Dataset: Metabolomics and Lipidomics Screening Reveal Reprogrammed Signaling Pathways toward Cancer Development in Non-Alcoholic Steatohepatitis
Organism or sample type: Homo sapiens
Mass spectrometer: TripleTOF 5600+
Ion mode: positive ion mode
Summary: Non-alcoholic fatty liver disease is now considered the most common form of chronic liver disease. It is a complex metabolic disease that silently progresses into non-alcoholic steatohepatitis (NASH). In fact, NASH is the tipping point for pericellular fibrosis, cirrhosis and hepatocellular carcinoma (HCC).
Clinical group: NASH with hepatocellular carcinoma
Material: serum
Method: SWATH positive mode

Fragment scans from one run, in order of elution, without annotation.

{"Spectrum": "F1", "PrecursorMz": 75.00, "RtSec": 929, "ms2": [[59.0484,100.0],[53.0014,18.1],[72.0810,13.1],[69.0440,11.3],[58.0635,9.7],[61.0269,9.3],[60.0801,7.8],[58.0267,6.8],[60.0505,6.6],[70.0639,4.9],[56.0499,4.4],[55.0531,4.4],[58.8753,3.7],[71.0553,3.5],[53.0378,3.0],[61.0420,2.8],[73.0544,2.0]]}

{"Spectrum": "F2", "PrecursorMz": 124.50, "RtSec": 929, "ms2": [[118.0859,100.0],[58.0644,72.2],[59.0478,32.0],[59.0710,25.6],[65.0385,18.8],[73.0637,16.8],[91.0536,13.2],[122.0931,11.1],[121.0317,10.6],[77.0389,10.1],[70.0656,9.6],[72.0801,9.6],[109.0089,8.9],[105.0545,7.8],[106.0644,7.1],[108.0751,6.0],[119.0904,5.9],[55.0526,5.4],[114.0916,5.3],[84.9591,5.3],[81.0651,5.2],[79.0512,4.8],[102.0906,4.7],[94.0663,4.5],[60.0444,4.3],[114.0612,4.1],[56.0501,3.8],[116.0728,3.7]]}

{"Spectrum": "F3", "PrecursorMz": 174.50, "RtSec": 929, "ms2": [[158.1529,100.0],[149.0223,74.4],[135.0442,52.2],[162.1161,34.7],[135.1010,28.3],[152.1425,26.0],[163.0393,24.1],[91.0528,22.7],[93.0599,22.5],[73.0621,21.8],[121.0268,21.4],[133.0639,21.1],[133.1003,21.1],[77.0374,20.5],[84.9585,20.5],[159.1564,20.3],[169.1259,20.1],[107.0849,19.0],[150.0272,18.3],[172.0872,18.1],[158.0952,17.5],[130.0649,17.1],[105.0668,16.5],[131.0887,15.9],[155.1030,15.9],[165.1241,15.6],[107.0434,15.5],[136.1149,14.2]]}

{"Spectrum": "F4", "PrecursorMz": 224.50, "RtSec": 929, "ms2": [[205.1596,100.0],[214.2534,98.3],[149.0234,94.5],[77.0378,26.1],[209.1505,25.7],[129.0648,25.7],[214.0904,25.4],[173.0858,23.6],[220.1814,23.4],[219.1779,23.4],[222.1167,22.8],[119.0823,22.4],[121.0662,21.4],[177.1300,21.0],[217.1040,21.0],[91.0517,20.1],[175.1453,18.1],[171.1164,17.8],[121.0299,17.4],[211.1744,16.1],[206.1642,15.9],[140.9987,15.7],[165.0515,15.5],[215.2529,15.5],[158.0282,15.2],[137.0911,14.8],[177.0541,14.7],[145.1012,14.0]]}

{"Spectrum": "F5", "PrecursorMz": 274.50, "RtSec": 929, "ms2": [[149.0228,100.0],[256.2980,54.6],[150.0256,11.6],[257.3036,10.6],[205.0854,7.5],[57.0691,5.1],[201.0438,5.0],[144.1730,3.9],[121.0273,3.8],[262.2469,3.2],[121.0992,3.1],[133.0964,3.0],[95.0838,2.9],[112.8958,2.9],[203.1042,2.8],[251.1891,2.7],[81.0691,2.7],[71.0835,2.5],[91.0513,2.3],[219.1397,2.3],[270.2777,2.2],[250.2515,2.1],[266.1540,2.1],[229.2067,2.1],[151.0284,2.0],[271.1708,2.0],[256.2233,2.0]]}

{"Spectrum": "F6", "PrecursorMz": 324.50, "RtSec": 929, "ms2": [[279.2314,100.0],[307.2447,71.1],[312.3251,49.3],[314.3422,31.5],[59.0477,22.9],[297.2428,21.6],[295.2277,21.0],[280.2339,20.4],[112.8937,19.4],[277.2140,17.1],[308.2499,16.0],[313.3277,14.6],[299.2054,13.6],[98.9816,13.4],[173.1498,12.6],[174.9914,12.3],[133.0979,11.6],[317.1145,11.5],[115.1118,11.5],[279.1549,9.0],[95.0854,8.4],[240.2364,8.4],[321.2635,8.0],[293.2049,7.9],[301.2042,7.7],[69.0688,7.4],[175.1423,7.2],[315.3394,7.0]]}

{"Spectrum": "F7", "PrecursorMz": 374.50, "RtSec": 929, "ms2": [[358.2940,100.0],[353.2070,89.9],[268.2617,66.4],[355.2592,63.6],[351.1913,59.0],[302.1851,56.3],[293.1852,50.0],[354.2127,36.8],[292.2016,36.3],[309.2566,29.1],[359.2954,25.8],[209.1295,23.9],[355.0689,22.3],[371.3231,21.3],[149.0225,21.0],[275.1756,20.2],[370.2902,19.8],[352.2001,16.5],[367.2011,16.4],[303.1880,15.2],[337.2488,12.7],[269.2639,11.5],[356.2619,11.4],[299.2220,11.4],[371.1010,11.2],[85.0274,10.7],[356.0712,10.7],[215.1770,9.7]]}

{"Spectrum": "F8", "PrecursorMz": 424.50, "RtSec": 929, "ms2": [[414.2139,100.0],[415.2172,26.9],[376.2563,24.8],[417.2595,20.2],[416.2142,13.1],[409.1609,13.0],[413.2655,11.2],[409.2803,8.6],[421.3175,8.4],[377.2555,7.6],[391.2821,7.3],[355.2624,7.1],[373.2716,6.3],[418.2648,5.9],[415.3169,4.3],[411.2892,4.3],[309.2536,3.9],[387.1853,3.8],[392.2805,3.5],[422.3243,3.5],[410.2830,3.1],[341.0184,2.9],[112.8955,2.9],[267.1204,2.9],[408.3261,2.8],[419.2307,2.7],[257.0745,2.7],[378.2529,2.6]]}

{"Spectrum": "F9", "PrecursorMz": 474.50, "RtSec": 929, "ms2": [[429.2973,100.0],[445.1171,70.9],[341.0173,58.3],[429.0866,49.9],[299.1360,47.0],[464.2783,36.0],[430.3011,35.1],[287.1377,30.6],[446.1167,28.8],[447.1163,27.0],[453.1776,24.6],[430.0875,20.7],[471.2831,18.8],[459.2764,17.9],[459.1669,17.2],[457.2541,16.8],[342.0153,15.0],[207.0320,14.9],[413.2675,14.8],[444.1528,14.5],[467.2823,14.4],[455.2316,14.3],[468.3038,14.2],[221.0844,13.6],[184.0729,13.4],[465.1346,12.8],[393.2724,12.7],[147.0673,12.6]]}

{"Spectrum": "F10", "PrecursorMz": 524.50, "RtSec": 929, "ms2": [[281.0511,100.0],[518.1677,78.5],[503.2719,67.9],[507.0924,55.8],[519.1487,51.4],[515.2736,31.9],[503.1093,29.0],[282.0523,26.6],[504.2857,25.3],[502.2430,24.9],[505.1131,22.4],[511.2048,20.1],[505.2812,19.5],[515.0295,19.3],[508.2496,19.1],[513.2827,18.8],[415.0354,18.8],[521.3284,18.6],[283.0509,18.4],[520.3253,17.7],[509.2823,17.5],[147.0650,17.3],[504.1140,17.0],[506.2737,16.6],[459.2768,16.2],[508.0899,15.8],[299.0639,15.6],[520.1461,15.6]]}

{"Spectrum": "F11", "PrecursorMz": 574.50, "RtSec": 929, "ms2": [[569.1886,100.0],[567.1583,78.2],[564.3583,63.6],[571.3035,60.2],[562.3067,58.5],[553.2683,56.9],[554.3035,52.1],[552.1884,52.1],[555.3478,51.1],[557.4180,50.1],[560.2885,48.9],[559.3055,47.8],[551.3007,46.2],[568.1666,44.4],[566.3875,41.8],[569.2783,41.0],[559.3604,40.5],[570.2300,39.7],[557.3118,38.2],[464.2807,35.8],[557.1449,34.4],[567.2971,31.3],[561.2963,31.1],[572.2996,30.0],[566.2261,29.8],[563.3588,28.9],[556.4343,28.6],[559.2411,28.6]]}

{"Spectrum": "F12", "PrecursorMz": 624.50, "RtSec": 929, "ms2": [[610.1837,100.0],[355.0702,64.8],[611.1879,52.5],[612.1843,37.1],[613.3267,34.1],[615.3167,26.7],[616.4683,26.0],[613.1826,22.6],[617.3356,20.3],[356.0711,17.8],[299.1409,17.0],[617.4667,15.9],[377.3123,15.9],[357.0664,15.2],[601.3250,15.0],[611.3332,14.8],[604.2883,14.4],[395.3102,13.0],[298.2736,12.9],[622.2317,12.9],[603.3314,12.7],[619.3841,12.5],[616.3273,12.5],[280.2630,12.3],[221.0865,11.7],[606.3847,11.4],[599.4286,11.3],[619.1664,11.2]]}

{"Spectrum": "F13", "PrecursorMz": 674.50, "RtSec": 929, "ms2": [[280.2607,100.0],[652.3324,81.0],[298.2701,73.2],[429.0881,59.4],[666.4022,57.9],[657.3493,42.8],[653.3287,41.9],[651.3688,40.2],[659.3713,39.6],[670.4009,36.4],[443.3298,29.8],[654.3417,28.8],[662.4103,25.7],[665.2691,25.7],[281.2663,24.3],[672.3250,24.1],[669.1909,24.1],[671.2157,23.2],[660.3711,23.0],[430.0871,22.7],[664.1600,22.5],[668.2112,22.5],[355.0695,22.4],[665.1906,21.6],[671.2908,20.8],[669.2750,19.9],[655.3394,19.7],[667.3292,19.0]]}

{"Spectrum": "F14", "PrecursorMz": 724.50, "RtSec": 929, "ms2": [[701.3726,100.0],[714.3568,90.8],[184.0711,88.2],[719.3958,86.5],[720.3503,81.4],[705.3894,77.6],[337.2348,76.2],[701.5485,70.9],[353.2147,69.7],[703.5732,63.0],[398.2383,52.3],[715.3325,51.8],[429.2328,51.7],[409.1585,49.2],[425.1377,49.0],[351.1940,47.9],[713.3276,45.5],[710.4312,45.3],[721.3763,42.4],[707.4077,40.5],[704.5616,38.8],[702.3811,37.1],[706.4256,37.0],[713.4313,32.3],[717.3737,31.0],[704.3970,29.1],[707.0240,28.9],[704.2705,28.9]]}

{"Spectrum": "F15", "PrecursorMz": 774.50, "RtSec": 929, "ms2": [[414.2149,100.0],[764.3408,68.2],[769.3040,65.8],[398.2423,40.6],[765.3583,33.2],[729.3029,30.4],[758.2157,29.3],[415.2146,29.1],[376.2616,27.3],[770.3060,24.8],[730.3259,19.5],[768.5155,14.8],[755.4006,14.6],[752.4872,14.1],[634.4362,13.3],[757.3811,13.1],[751.4946,13.0],[772.3686,12.6],[770.4272,12.6],[754.5302,12.5],[754.3917,12.5],[417.2113,12.0],[761.5972,11.0],[766.4159,11.0],[759.5270,10.5],[760.2309,10.5],[759.2136,10.4],[763.3555,10.4]]}

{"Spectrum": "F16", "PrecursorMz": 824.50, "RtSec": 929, "ms2": [[429.2369,100.0],[819.4766,60.4],[821.4460,58.8],[803.5390,55.1],[814.5369,52.1],[806.6412,47.4],[815.5410,46.0],[430.2465,45.0],[806.3608,42.9],[820.4484,41.9],[822.4534,40.1],[816.3896,38.6],[425.1386,36.9],[804.5249,36.7],[800.4081,36.6],[415.2240,31.8],[413.2687,30.8],[805.3629,29.2],[801.3893,29.0],[711.2134,28.7],[812.0134,27.8],[815.3592,27.8],[817.5201,27.7],[812.6010,27.6],[815.4191,24.7],[818.3293,24.6],[807.4409,24.4],[802.3320,24.4]]}

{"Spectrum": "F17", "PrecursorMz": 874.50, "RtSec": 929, "ms2": [[853.3638,100.0],[855.4707,97.7],[861.5114,94.9],[858.5410,94.6],[854.3697,94.2],[867.4355,92.7],[860.4213,88.6],[859.5889,83.4],[852.4609,80.0],[868.4972,74.6],[859.3027,74.3],[861.5875,71.2],[856.3706,70.7],[577.5143,68.2],[867.5726,65.5],[859.4544,64.9],[872.5231,59.5],[863.4503,59.3],[648.4387,56.4],[860.5640,53.6],[855.0032,53.0],[828.4583,52.1],[869.5421,47.5],[869.8878,47.5],[867.7750,47.5],[858.3205,47.2],[544.5312,47.0],[136.0768,46.2]]}

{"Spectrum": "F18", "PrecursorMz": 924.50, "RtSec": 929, "ms2": [[902.8610,100.0],[902.5876,74.2],[416.2108,73.4],[917.3940,72.0],[920.5294,67.4],[915.3408,67.4],[916.6585,67.2],[922.8448,65.6],[896.2080,64.5],[120.0789,60.5],[900.8447,60.1],[399.1768,58.9],[920.2075,58.2],[919.5518,58.1],[903.3450,57.5],[915.5130,57.5],[545.0454,55.5],[913.5510,55.1],[826.2717,52.5],[921.9457,50.8],[907.2555,50.4],[910.6218,50.4],[918.3089,48.4],[906.2270,47.9],[904.3944,47.7],[921.5284,46.1],[819.3944,45.4],[658.4237,44.7]]}

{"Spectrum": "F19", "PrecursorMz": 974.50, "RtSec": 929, "ms2": [[954.6045,100.0],[416.2087,96.2],[957.0805,87.3],[970.4697,81.4],[702.3494,75.0],[970.7797,71.5],[959.7348,68.1],[248.1210,65.9],[958.1557,64.7],[967.5204,61.7],[958.2950,61.4],[971.9473,58.7],[971.0367,58.2],[900.1439,56.0],[882.2772,55.5],[972.1934,55.4],[963.5350,55.2],[968.3229,55.2],[842.2378,54.2],[288.1504,53.4],[968.5173,52.0],[966.7647,51.6],[960.4983,51.5],[950.5690,51.2]]}

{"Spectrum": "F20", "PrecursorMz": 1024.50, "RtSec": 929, "ms2": [[416.2128,100.0],[702.3275,52.4],[1012.3770,48.2],[1012.6292,43.4],[1020.7287,43.4],[556.2697,42.2],[1014.7958,38.7],[248.1228,36.4],[544.2896,36.3],[1020.2570,36.1],[1004.9230,34.2],[684.3176,33.2],[1012.8652,32.9],[1022.6172,32.9],[1013.5073,32.8],[1007.5449,32.7],[417.2226,32.6],[1015.5046,31.4],[288.1576,31.2],[1019.5013,30.0],[1010.1001,29.9],[1021.7944,29.9],[1008.5786,29.7],[925.4875,28.4],[996.5226,28.1],[398.2026,27.3],[1016.4385,26.8],[1009.4670,26.7]]}

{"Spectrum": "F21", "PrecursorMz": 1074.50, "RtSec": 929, "ms2": [[416.2169,100.0],[1054.0784,80.9],[1052.4344,78.1],[702.3482,68.0],[1063.4846,64.5],[1058.0835,61.9],[1067.5325,59.4],[1059.0282,59.2],[1053.5428,58.8],[556.2771,57.0],[288.1571,56.5],[1051.0361,54.0],[1067.9211,51.4],[1060.2234,48.7],[1066.5642,48.4],[574.2873,43.7],[1061.9801,43.0],[1057.3395,42.9],[1050.0428,42.7],[1054.5094,40.5],[1052.5515,40.4]]}

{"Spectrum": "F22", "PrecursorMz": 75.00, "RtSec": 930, "ms2": [[59.0480,100.0],[69.0430,23.0],[61.0307,19.8],[53.0011,10.9],[60.0805,8.1],[60.0467,6.5],[67.0540,6.4],[58.0641,6.0],[51.0207,5.5],[72.0805,5.5],[70.0658,5.4],[65.0380,5.2],[72.0425,4.4],[55.0527,4.3],[53.0368,3.8],[70.0455,3.2],[58.0284,2.9],[56.0487,2.9]]}

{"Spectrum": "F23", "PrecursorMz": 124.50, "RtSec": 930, "ms2": [[58.0651,100.0],[118.0855,92.0],[59.0485,28.6],[59.0730,28.2],[65.0381,22.1],[121.0299,15.9],[77.0387,14.5],[73.0656,13.3],[91.0539,12.3],[119.0836,11.3],[107.0483,11.2],[56.0483,10.9],[72.0821,9.7],[84.9575,9.5],[103.0514,8.9],[108.0788,8.6],[100.0770,8.2],[55.0529,7.7],[93.0559,7.5],[69.0694,6.8],[122.0243,6.8],[117.0955,6.8],[117.0555,6.7],[60.0433,6.7],[51.0228,6.6],[109.0713,6.4],[107.0807,6.4],[93.0377,6.0]]}

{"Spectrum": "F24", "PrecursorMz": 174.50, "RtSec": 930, "ms2": [[158.1541,100.0],[149.0231,71.7],[135.0438,41.2],[107.0461,29.2],[112.8944,27.6],[93.0659,26.8],[168.0650,26.7],[170.0942,25.3],[59.0469,22.7],[137.0942,21.9],[133.0672,20.4],[115.0539,19.5],[163.0378,19.5],[171.1464,19.2],[117.0623,19.1],[133.0929,19.0],[73.0641,18.6],[172.0950,17.8],[77.0379,17.6],[105.0681,16.9],[167.1081,15.1],[163.1275,15.0],[153.0968,14.6],[107.0762,14.0],[89.0583,13.3],[91.0559,12.9],[114.8916,12.6],[116.9564,12.6]]}

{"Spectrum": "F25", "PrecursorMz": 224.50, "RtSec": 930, "ms2": [[214.2526,100.0],[149.0236,89.4],[205.1579,76.7],[159.0653,31.5],[165.0542,26.9],[220.1792,24.7],[217.1096,20.7],[73.0644,19.8],[133.1010,18.8],[93.0688,18.3],[215.2540,17.3],[91.0530,17.2],[77.0384,17.2],[177.0546,16.5],[206.1614,16.5],[219.1750,16.0],[158.0283,15.2],[147.1188,15.1],[207.1691,15.0],[177.1269,14.7],[129.0688,14.5],[217.1648,14.4],[95.0867,13.9],[175.1485,13.4],[145.1021,12.6],[209.0986,12.2],[79.0562,11.7],[131.0837,11.6]]}

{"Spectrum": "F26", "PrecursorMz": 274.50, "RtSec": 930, "ms2": [[149.0237,100.0],[256.3007,55.1],[257.3024,12.0],[150.0263,12.0],[205.0849,8.4],[57.0696,4.5],[201.0500,3.8],[121.0299,3.5],[270.2779,3.4],[144.1764,3.4],[257.1915,3.1],[95.0856,2.7],[251.2058,2.5],[262.2541,2.4]]}

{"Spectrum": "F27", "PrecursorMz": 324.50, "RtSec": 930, "ms2": [[279.2328,100.0],[307.2501,77.4],[312.3264,38.5],[295.2298,29.2],[314.3401,28.9],[59.0501,28.4],[280.2400,24.1],[277.2175,21.4],[173.1542,19.7],[297.2450,17.3],[112.8964,17.1],[313.3344,11.8],[175.1360,11.7],[301.1542,11.3],[308.2516,11.2],[315.3470,11.0],[98.9846,10.6],[121.1025,10.2],[261.2292,10.0],[317.1166,9.4],[296.2342,8.8],[114.8939,8.6],[115.1129,8.5],[320.2878,7.8],[117.0907,7.7],[278.2232,7.6],[310.2539,7.5],[111.1169,7.3]]}

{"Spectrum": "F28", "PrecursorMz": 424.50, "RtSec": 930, "ms2": [[414.2139,100.0],[415.2154,37.7],[417.2610,28.3],[376.2581,25.6],[413.2647,19.7],[416.2128,18.7],[391.2819,15.5],[373.2719,15.3],[409.1603,13.8],[355.2618,13.1],[421.3156,10.0],[418.2688,8.8],[257.0726,7.7],[377.2625,7.5],[309.2560,7.2],[409.2959,5.7],[387.1828,5.1],[410.2917,4.3],[374.2722,4.3],[411.2558,4.1],[145.0986,3.9],[392.2872,3.9],[420.2769,3.8],[267.1248,3.7],[412.2972,3.6],[410.1604,3.6],[112.8961,3.5],[337.2481,3.5]]}

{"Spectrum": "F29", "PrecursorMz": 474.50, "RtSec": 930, "ms2": [[429.3043,100.0],[341.0195,91.7],[429.0874,61.9],[445.1191,52.8],[299.1399,48.9],[287.1410,38.3],[207.0296,33.9],[467.1436,33.2],[147.0652,31.3],[430.3151,31.2],[464.2800,28.1],[455.2899,27.9],[446.1253,27.6],[342.0213,27.4],[184.0741,24.3],[413.2673,24.3],[451.1919,24.2],[414.2813,23.6],[453.2793,23.5],[457.2552,22.4],[194.0830,21.4],[463.3069,21.4],[430.0853,20.7],[321.2582,19.3],[300.1403,19.2],[431.0943,18.9],[459.2634,18.8],[453.1967,18.7]]}

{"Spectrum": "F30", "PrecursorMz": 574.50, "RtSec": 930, "ms2": [[569.2142,100.0],[567.1706,69.8],[553.2520,57.4],[564.3634,55.2],[559.2999,45.9],[562.3188,45.0],[556.4263,44.7],[571.2634,43.4],[561.3206,43.2],[565.3194,43.2],[566.3762,42.5],[555.2688,42.0],[571.3250,41.8],[563.3412,36.8],[557.3074,36.6],[569.2747,32.3],[533.1396,30.4],[401.3222,30.3],[560.2863,28.4],[347.2992,28.1],[555.3795,27.3],[551.3015,27.3],[552.3353,27.2],[567.3852,24.9],[558.3038,24.7],[549.3201,23.4],[554.2700,22.8],[570.3321,22.1]]}
